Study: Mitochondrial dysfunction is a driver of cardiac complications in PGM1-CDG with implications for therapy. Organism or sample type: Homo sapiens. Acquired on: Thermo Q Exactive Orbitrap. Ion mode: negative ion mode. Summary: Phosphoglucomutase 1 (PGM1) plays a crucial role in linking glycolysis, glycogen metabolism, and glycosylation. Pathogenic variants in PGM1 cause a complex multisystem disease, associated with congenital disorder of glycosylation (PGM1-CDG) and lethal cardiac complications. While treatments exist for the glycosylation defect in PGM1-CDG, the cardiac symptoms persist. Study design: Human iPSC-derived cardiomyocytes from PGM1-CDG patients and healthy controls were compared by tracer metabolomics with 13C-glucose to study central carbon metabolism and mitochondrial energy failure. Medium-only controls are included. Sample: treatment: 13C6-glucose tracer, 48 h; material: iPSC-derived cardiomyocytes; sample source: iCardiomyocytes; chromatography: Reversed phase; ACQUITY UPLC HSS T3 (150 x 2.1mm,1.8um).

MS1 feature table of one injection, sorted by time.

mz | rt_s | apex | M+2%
129.056 | 1109 | 7.8e6 | -
141.017 | 1110 | 1.6e7 | -
130.944 | 1110 | 1.2e7 | -
133.014 | 1113 | 5.7e6 | -
116.921 | 1113 | 3.4e6 | -
174.114 | 1113 | 9.3e5 | -
137.025 | 1113 | 7.4e5 | -
154.124 | 1113 | 5.0e5 | -
212.075 | 1114 | 1.6e7 | -
99.045 | 1117 | 9.9e5 | -
240.124 | 1118 | 8.1e5 | -
171.067 | 1122 | 3.1e6 | -
116.929 | 1122 | 1.6e7 | -
133.014 | 1129 | 4.6e6 | -
143.072 | 1130 | 1.5e6 | -
230.140 | 1130 | 7.0e5 | -
130.944 | 1130 | 1.2e7 | -
116.929 | 1135 | 1.6e7 | -
133.014 | 1136 | 5.3e6 | -
186.114 | 1139 | 4.2e6 | -
133.014 | 1142 | 4.3e6 | -
210.150 | 1142 | 3.0e6 | -
185.082 | 1145 | 9.8e5 | -
355.260 | 1145 | 9.0e5 | -
284.223 | 1146 | 9.3e5 | -
147.030 | 1146 | 1.9e6 | -
113.022 | 1146 | 1.1e6 | -
295.202 | 1146 | 7.9e5 | -
401.339 | 1146 | 6.8e5 | -
181.010 | 1146 | 6.0e5 | -
371.291 | 1146 | 5.0e5 | -
99.007 | 1146 | 4.9e5 | -
328.249 | 1146 | 4.8e5 | -
282.207 | 1147 | 4.8e5 | -
212.075 | 1148 | 1.6e7 | -
357.275 | 1149 | 8.0e5 | -
328.089 | 1157 | 3.9e6 | -
342.044 | 1157 | 2.2e6 | -
344.050 | 1157 | 1.6e6 | -
306.065 | 1157 | 1.5e6 | -
